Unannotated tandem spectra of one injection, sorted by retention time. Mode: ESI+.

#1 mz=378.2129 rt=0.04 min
95.1193:18 97.0781:32 99.0333:55 101.0580:16 111.0478:27 113.1213:41 115.1366:45 123.0787:16 139.1437:13 141.1341:29 151.1313:11 157.1319:49 159.1246:16 248.2177:19 256.9212:12 343.2527:33 360.4371:73 361.2764:100

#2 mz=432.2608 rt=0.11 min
99.0690:7 275.1658:4 303.0926:8 313.1989:4 319.2498:4 320.9228:6 335.1293:4 345.2991:8 356.2783:6 373.1287:10 375.2355:7 387.3273:6 388.2953:5 389.2807:5 397.3063:6 398.2824:14 415.2606:62 416.2353:100

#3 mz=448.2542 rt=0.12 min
97.0609:10 99.0765:16 109.0567:11 113.0555:13 115.0252:17 123.0477:11 141.0863:10 157.0505:13 169.0500:30 187.1254:11 204.0688:9 242.9881:8 318.2079:34 371.2168:14 413.2120:31 430.4149:24 431.2187:100 448.2553:26

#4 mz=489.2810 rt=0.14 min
283.1461:16 357.3311:9 359.2136:14 369.2574:17 391.2304:11 401.2761:14 412.3548:13 415.3409:11 427.4340:10 429.1109:24 431.3069:21 443.3719:16 445.0615:13 454.3236:18 471.2019:83 472.2555:100 480.1783:12 480.8970:84

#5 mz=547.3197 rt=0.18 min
343.2728:11 417.2577:59 427.2659:16 449.2347:16 457.3336:10 459.3497:23 471.4003:17 473.2723:16 487.2372:32 489.3478:21 501.3389:10 503.3471:13 511.4834:18 512.3237:34 528.6047:28 529.3495:89 530.2858:100 538.7484:22

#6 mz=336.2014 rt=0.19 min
97.1013:23 99.1131:16 101.1349:9 111.1443:8 123.1634:26 131.0879:11 157.1212:10 178.1214:7 206.2143:12 222.0964:10 276.1500:14 277.1917:8 278.2902:8 300.1637:17 301.2202:16 308.2484:16 318.2419:100 319.1787:83

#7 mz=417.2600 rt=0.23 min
197.2151:9 227.0442:6 233.2744:6 287.2684:9 297.1921:13 318.9406:6 327.2484:7 329.2341:23 353.0488:6 357.2516:13 359.1992:12 371.3494:14 373.2531:10 375.3278:9 381.2684:12 382.2591:13 399.2678:100 400.2041:83

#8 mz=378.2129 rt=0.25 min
97.0711:21 99.0406:34 115.0793:23 125.0483:7 139.0022:9 141.1084:19 142.1632:8 157.1464:36 159.0570:8 171.1034:9 231.1544:7 248.1203:26 318.1354:10 342.3322:7 343.2495:14 360.2785:61 361.2420:65 378.2151:100

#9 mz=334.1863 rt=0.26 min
97.1077:25 99.1142:17 115.0696:13 123.0980:8 149.1256:14 157.1387:15 167.1703:14 169.0671:27 171.0821:20 204.1717:7 215.1953:6 267.2498:8 271.1400:10 274.3089:9 299.0061:25 316.2365:49 317.1163:100 334.1875:70

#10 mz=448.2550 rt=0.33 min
97.0819:9 98.9978:16 101.0496:8 109.0905:14 113.1230:15 115.0275:13 123.0544:13 127.0835:7 141.1372:11 157.0951:11 169.0809:26 318.2502:28 371.2627:14 381.2033:7 385.2824:7 413.1486:39 430.4723:28 431.2042:100

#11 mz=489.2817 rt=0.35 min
283.1589:7 299.2480:8 359.2053:23 369.2169:14 385.2219:7 391.1381:9 401.2084:17 412.2482:6 415.2232:8 429.3713:17 431.1174:17 443.3685:9 445.3402:10 453.4341:8 454.3384:19 471.2289:58 472.3057:60 480.8319:100

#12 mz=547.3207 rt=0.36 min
269.1560:12 343.2306:11 357.1836:11 373.2091:12 417.2082:38 427.2291:11 449.1911:17 459.2093:24 470.3361:13 471.3769:9 487.2329:30 489.2865:19 503.0913:18 512.3409:27 529.1480:100 530.2657:74 536.4688:12 538.7305:10

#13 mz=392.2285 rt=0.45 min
99.0651:23 101.1288:10 109.1478:9 111.0941:13 113.1493:27 115.0469:12 123.1585:10 125.1500:10 149.1038:13 157.0343:32 169.1960:10 329.1696:15 332.2921:7 341.3162:9 356.3358:7 357.1730:27 374.1910:52 375.2725:100

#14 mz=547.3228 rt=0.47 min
177.1649:14 343.2964:14 401.1827:14 415.2806:13 417.1957:45 449.1606:15 459.1979:25 470.2068:21 485.4233:15 487.2696:34 489.3363:28 503.4345:26 511.3964:14 512.2954:36 528.7093:43 529.4194:93 530.3057:100 539.0668:17

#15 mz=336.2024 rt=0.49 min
95.1029:9 97.0494:9 101.1237:9 115.1337:10 123.0597:5 138.1417:5 141.0564:5 169.0880:5 189.1128:8 222.1751:9 276.2286:13 285.1395:5 290.1573:7 291.2410:7 292.1297:6 301.1808:11 318.1906:100 319.1248:45

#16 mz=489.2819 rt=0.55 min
211.1501:5 217.1299:5 255.2196:6 267.1695:5 359.2342:19 369.2365:7 391.1057:9 401.1813:10 415.1834:6 429.2002:13 431.2747:8 453.2493:8 454.2400:13 471.2020:48 472.2407:54 477.9971:8 480.8720:80 489.2806:100

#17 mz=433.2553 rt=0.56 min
123.1463:5 127.1525:4 169.1783:4 257.1176:4 303.1978:7 321.0168:7 345.2237:11 373.1711:16 375.3400:4 382.3344:5 387.4017:8 389.3384:5 391.1113:4 397.1710:6 398.2998:13 415.3033:64 416.2499:100 433.2595:85

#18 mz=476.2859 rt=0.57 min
123.0947:6 303.0424:5 347.2365:8 357.2852:7 363.1820:11 379.0657:7 389.2751:9 400.2351:9 403.2685:7 415.3304:6 417.1854:25 419.2609:15 431.2417:9 433.3203:6 441.3421:13 442.2521:10 459.2220:92 460.2692:100

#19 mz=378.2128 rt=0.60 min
97.1095:28 99.1276:46 111.1222:17 113.0504:25 115.0260:31 137.0853:10 141.0925:20 142.1140:7 155.1713:10 157.0424:37 159.1555:8 231.1208:10 248.1943:22 315.2542:14 318.1096:9 343.0633:32 360.2653:53 361.1820:100

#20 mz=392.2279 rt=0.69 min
97.0458:15 99.0801:22 111.0302:7 113.1105:25 115.1196:12 123.0667:8 127.1084:10 149.1308:8 157.0724:29 171.0679:9 262.1257:11 315.2383:8 329.2555:12 332.3606:8 356.3998:8 357.2038:35 374.2536:53 375.2076:100

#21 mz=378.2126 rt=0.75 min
95.0677:16 97.1324:37 99.0308:64 101.0102:29 113.0312:25 115.1096:48 123.1003:22 137.0988:15 141.0766:24 142.0461:15 157.0729:67 231.1359:13 248.2367:28 320.2506:14 342.3042:12 343.1888:27 360.2411:86 361.1227:100

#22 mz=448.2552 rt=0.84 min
97.1297:10 99.1022:13 109.0640:12 111.0605:7 113.0578:12 115.1386:15 123.0538:12 141.0629:9 157.1574:12 169.0784:26 204.1631:10 318.2059:29 371.2649:12 381.3136:7 388.3114:7 413.1548:34 430.4403:27 431.2717:100

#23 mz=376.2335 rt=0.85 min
97.0970:11 99.0512:34 101.0804:4 111.0657:7 113.1100:7 115.0835:5 123.0993:6 125.0438:4 141.1418:4 157.0542:44 169.0488:6 171.1543:5 299.2439:6 301.0966:5 316.2638:6 341.1154:43 358.3212:24 359.2133:100

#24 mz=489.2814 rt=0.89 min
123.1392:7 299.2258:8 329.3280:9 341.1559:11 343.3204:10 359.2392:15 375.1811:7 391.0791:12 401.3170:21 429.2255:18 431.2724:8 443.3613:8 445.2022:12 453.3481:15 454.2841:17 471.1566:100 472.3347:90 480.8925:91

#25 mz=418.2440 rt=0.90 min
99.1219:7 287.0402:6 293.2573:5 305.2354:6 319.1715:7 331.3075:12 342.2066:6 345.1082:7 357.3079:6 359.1775:20 361.2151:9 373.3997:6 375.3713:7 377.2611:5 383.2717:7 384.2527:11 401.2556:100 402.1852:50

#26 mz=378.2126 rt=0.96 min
97.0627:43 99.0305:51 101.1097:22 111.1350:28 113.0503:31 115.1388:44 123.1313:26 125.1660:15 139.1298:10 141.1307:28 155.1263:15 157.0657:53 159.1879:15 248.2089:37 318.2109:18 343.3143:33 360.2823:96 361.1848:100

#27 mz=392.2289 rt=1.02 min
97.1247:17 98.9269:21 111.1315:9 113.0249:22 115.0307:13 123.0952:9 149.0534:9 157.0233:26 171.0604:10 280.1687:9 329.0577:15 332.1548:15 341.2285:8 356.2940:10 357.2398:35 374.1511:53 375.1283:100 392.2276:71

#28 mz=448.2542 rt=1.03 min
97.0447:7 99.1104:10 109.0169:10 111.1087:5 113.0925:9 115.0369:12 123.1425:10 125.1279:6 141.0568:8 157.1248:11 169.0908:19 187.2048:6 318.2419:20 371.1550:10 397.2075:7 413.1932:23 430.0777:21 431.1805:100

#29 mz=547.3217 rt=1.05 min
267.1719:10 291.3470:9 303.1335:9 401.0951:9 417.3498:45 427.2068:9 449.2427:16 459.3308:17 470.4027:11 473.2984:10 487.3333:26 489.2850:20 501.3529:11 503.4553:10 512.3058:32 528.6445:30 529.4163:100 530.3065:84

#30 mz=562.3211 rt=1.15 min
289.1167:12 319.2286:13 333.1988:12 433.2421:38 449.2099:12 463.1739:16 465.2533:12 475.2797:20 503.2959:27 505.3189:18 517.3223:13 527.3294:18 528.3295:20 544.6041:22 545.3344:100 546.3672:57 551.7687:13 555.0425:17

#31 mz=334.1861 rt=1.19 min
99.0579:19 101.1228:24 111.1454:8 113.1397:17 115.1019:21 141.1118:8 149.0883:17 157.1486:16 167.1648:10 169.0371:18 171.1727:24 204.2562:10 257.1517:8 271.1715:11 274.3220:8 299.1706:11 316.2587:40 317.2238:100

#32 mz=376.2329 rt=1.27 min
97.0738:9 99.0243:31 111.1118:6 113.0699:8 115.1049:6 123.1308:6 141.1336:7 157.0568:42 169.0993:6 171.1185:4 299.2237:6 301.1465:4 331.2214:5 341.1156:39 357.2283:4 358.2889:18 359.2302:100 376.2277:23

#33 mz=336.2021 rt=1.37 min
97.1102:9 99.0726:5 113.0631:4 123.0827:5 131.1450:3 157.1517:4 223.1876:5 248.3094:8 261.1687:4 274.2673:4 276.1573:7 278.1564:6 292.3115:3 294.0790:5 301.2072:11 318.2703:75 319.1949:31 336.2012:100

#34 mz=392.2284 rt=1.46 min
99.0646:27 101.0592:8 113.0937:22 115.1341:9 125.1486:9 153.0800:9 157.0846:26 169.1176:8 171.1598:11 280.1818:13 315.1097:9 329.2816:10 332.3000:10 341.2767:9 357.2272:35 373.3171:10 374.2952:47 375.2675:100

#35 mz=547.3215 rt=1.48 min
347.1815:11 359.2507:10 417.2427:31 443.3121:11 449.1882:22 459.2368:19 470.2859:25 471.2587:13 473.3358:10 487.3025:41 489.3954:18 501.3538:16 503.1767:11 512.3901:36 528.6368:38 529.4619:100 530.4030:74 536.3660:11

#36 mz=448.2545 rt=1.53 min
97.1310:11 99.1289:15 101.0520:8 109.1220:8 111.0774:8 113.0333:12 115.0457:15 123.1091:11 141.1124:11 157.0818:14 169.0887:27 204.1595:9 318.2165:31 371.1381:14 397.2838:8 413.2779:35 430.4488:35 431.2097:100

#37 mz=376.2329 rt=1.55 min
97.0630:9 99.0620:32 109.1247:5 111.1510:5 113.0590:9 115.1164:5 123.1611:6 141.0354:5 153.0683:4 157.0687:49 169.0841:8 171.1125:4 299.0040:7 301.1331:4 331.2406:4 341.0987:36 358.3871:17 359.1442:100

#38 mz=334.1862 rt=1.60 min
97.1255:20 99.0755:18 101.0802:29 111.1459:11 113.0834:12 115.1208:20 123.1637:8 131.0502:11 149.1060:14 157.0686:21 167.0785:14 169.1852:17 171.1830:18 204.1707:9 274.2065:8 299.1604:14 316.2246:54 317.1541:100

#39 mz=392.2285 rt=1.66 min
96.9968:13 99.0543:27 101.0267:9 111.0726:11 113.0566:30 115.1382:16 123.1338:10 149.0478:10 157.1001:25 169.1040:10 329.0804:9 332.0349:14 341.1564:9 346.2074:9 357.1056:37 373.2424:12 374.2711:56 375.1560:100

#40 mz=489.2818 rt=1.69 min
253.1180:8 255.1617:10 283.2251:11 359.2076:21 389.1888:9 391.1646:13 401.3257:18 429.2597:19 431.2446:9 443.2734:8 445.3984:10 454.3425:33 470.6961:13 471.3216:79 472.2539:91 477.8403:7 480.7981:100 481.5771:8

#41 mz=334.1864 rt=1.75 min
99.0774:20 101.1310:27 111.1267:12 113.0323:24 115.0915:29 123.1524:10 131.0462:9 149.1420:11 157.0653:22 167.0469:17 169.1529:27 171.1254:38 187.0996:10 215.1701:16 274.2434:10 299.2264:19 316.2268:52 317.1702:100

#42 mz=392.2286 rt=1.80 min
97.0536:22 99.0770:27 101.0346:9 113.0517:27 115.1279:11 123.1030:8 148.9970:7 157.0481:19 169.1616:7 171.0646:9 280.1850:10 329.0397:13 332.1796:10 341.2254:8 357.1799:35 374.3062:51 375.1852:100 384.2723:12

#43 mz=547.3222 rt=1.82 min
357.2912:11 415.3760:12 417.3059:43 433.1980:10 443.3871:11 449.3000:11 459.3287:23 471.4134:14 472.4440:11 487.2739:26 489.3775:28 501.4253:10 503.3273:20 512.3525:31 528.6612:38 529.5208:100 530.4243:52 538.7782:11

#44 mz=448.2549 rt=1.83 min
97.0549:12 98.9855:14 101.0467:8 109.1152:10 110.9936:8 112.9993:14 115.0326:13 123.0530:13 141.0017:12 157.1139:16 169.0242:24 318.2137:34 371.2145:14 381.2013:9 412.2042:7 413.1917:34 430.3375:31 431.2175:100

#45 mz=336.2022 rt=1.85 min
99.0743:9 101.0702:9 113.1133:9 115.0631:9 131.1387:5 137.1261:5 157.0838:5 222.2494:7 226.1465:5 274.1890:8 276.0592:19 278.0828:14 290.2870:11 294.1920:9 300.2230:9 301.2173:16 318.2215:100 319.1882:30

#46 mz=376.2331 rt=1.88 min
97.1229:11 99.0078:32 101.0257:6 113.1025:7 115.0520:7 123.1370:8 141.0429:6 157.0241:55 169.1276:7 171.0540:6 299.2202:8 301.0381:7 316.1745:5 325.2636:5 341.1668:43 357.4404:5 358.3809:31 359.1292:100

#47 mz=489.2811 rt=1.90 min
253.2447:8 271.2568:7 283.1230:8 359.2344:11 385.1059:9 391.2393:9 401.3174:8 415.3242:6 426.3038:8 427.3589:7 429.2875:24 443.3008:11 445.2222:14 453.4138:6 454.3925:18 471.2774:96 472.3105:64 480.8499:100

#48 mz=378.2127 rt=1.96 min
97.0895:46 99.0651:72 101.1268:23 111.0625:23 113.0744:38 123.0656:23 141.1683:22 157.1503:62 159.1450:13 171.0227:13 231.2237:15 248.1477:30 290.1573:11 311.2238:10 318.2257:16 343.2993:24 360.1958:100 361.2013:84

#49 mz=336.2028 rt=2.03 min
97.0651:58 113.0594:40 122.0382:26 123.0803:49 164.1063:43 167.8874:38 318.1708:49 318.2099:100

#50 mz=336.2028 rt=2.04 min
97.1284:8 99.1376:6 101.1377:8 111.1308:7 113.0420:5 115.0243:12 131.1167:8 187.1821:5 222.2763:5 248.2629:9 249.1169:5 273.1636:6 278.2519:9 290.1764:7 300.3300:5 301.2732:10 318.1904:100 319.1305:44

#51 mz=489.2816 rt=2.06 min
210.9157:9 269.1584:8 287.2011:7 357.2278:8 359.2546:21 377.2636:10 391.1289:10 401.2372:20 427.2990:7 429.2302:23 431.2742:12 443.4598:10 445.1985:10 454.3134:19 471.1412:83 472.2057:100 477.8498:7 480.8201:85

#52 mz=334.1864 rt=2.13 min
97.1091:31 99.0714:18 101.0208:26 109.0254:17 111.1085:11 113.0762:12 115.1095:19 123.1032:9 141.1390:14 149.0898:20 157.0714:14 167.0772:12 169.1196:24 171.0979:17 299.1584:13 316.2432:42 317.1123:95 334.1906:100

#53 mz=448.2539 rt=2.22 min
99.0708:11 109.0737:8 111.0419:9 113.1202:10 115.0825:12 123.0630:12 125.0245:7 141.1451:8 157.1563:13 169.0789:23 187.1693:7 204.0854:7 318.2322:28 371.2293:14 397.2026:7 413.2203:38 430.4458:28 431.2552:100

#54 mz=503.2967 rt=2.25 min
264.3155:13 357.1772:10 371.2422:14 373.1598:23 383.2862:10 405.0681:16 415.2730:19 443.2193:33 445.2913:18 459.2632:15 461.2702:10 467.2494:13 468.3565:28 471.1414:97 484.5417:14 485.3203:100 486.2335:87 494.7994:26

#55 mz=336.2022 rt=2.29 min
97.0343:8 99.1136:9 115.1298:11 123.1344:7 157.1032:7 159.1725:6 169.0891:7 222.1201:5 248.2816:6 273.1462:8 276.2611:9 278.2068:12 285.2624:5 291.1432:13 300.3434:11 301.1823:26 318.2326:100 319.2307:77

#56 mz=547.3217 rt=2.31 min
341.1383:5 387.2646:5 401.2111:5 417.2456:20 459.2989:14 471.3662:4 484.8951:5 487.2324:13 489.3354:6 501.3570:5 503.3746:13 511.3882:7 512.3463:12 515.3694:7 529.1979:91 530.2209:72 538.5714:6 547.3232:100

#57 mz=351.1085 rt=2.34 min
123.1513:6 193.1814:5 221.1244:5 235.1098:4 249.2093:3 263.2136:5 277.3158:6 289.3372:12 291.2039:10 293.1725:11 305.2577:9 307.2738:5 309.1701:8 315.2404:14 319.2808:3 323.2842:4 333.2717:100 334.2694:7

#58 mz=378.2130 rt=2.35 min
95.0813:7 97.0423:19 99.0279:33 101.1270:9 113.1331:12 115.1402:31 122.9758:11 141.1749:15 142.1654:7 157.1133:33 248.2268:14 318.2288:7 342.3393:7 343.2392:9 346.2462:11 360.2001:81 361.1685:67 378.2136:100

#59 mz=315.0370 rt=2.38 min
185.1370:3 187.1510:6 218.9757:3 255.2090:18 269.1682:13 273.2553:3 279.2134:6 282.9976:82 287.1627:54 297.1210:100 298.1463:11 300.1804:7

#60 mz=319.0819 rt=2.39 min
98.1155:4 101.1129:7 109.1110:4 115.1115:8 137.1731:4 157.1359:8 158.1096:7 169.2031:5 241.1536:5 243.1716:4 259.2236:10 261.2429:8 273.2120:13 275.3267:5 277.1341:12 283.2606:12 301.1654:77 302.1678:100

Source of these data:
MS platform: LTQ Velos ETD
Run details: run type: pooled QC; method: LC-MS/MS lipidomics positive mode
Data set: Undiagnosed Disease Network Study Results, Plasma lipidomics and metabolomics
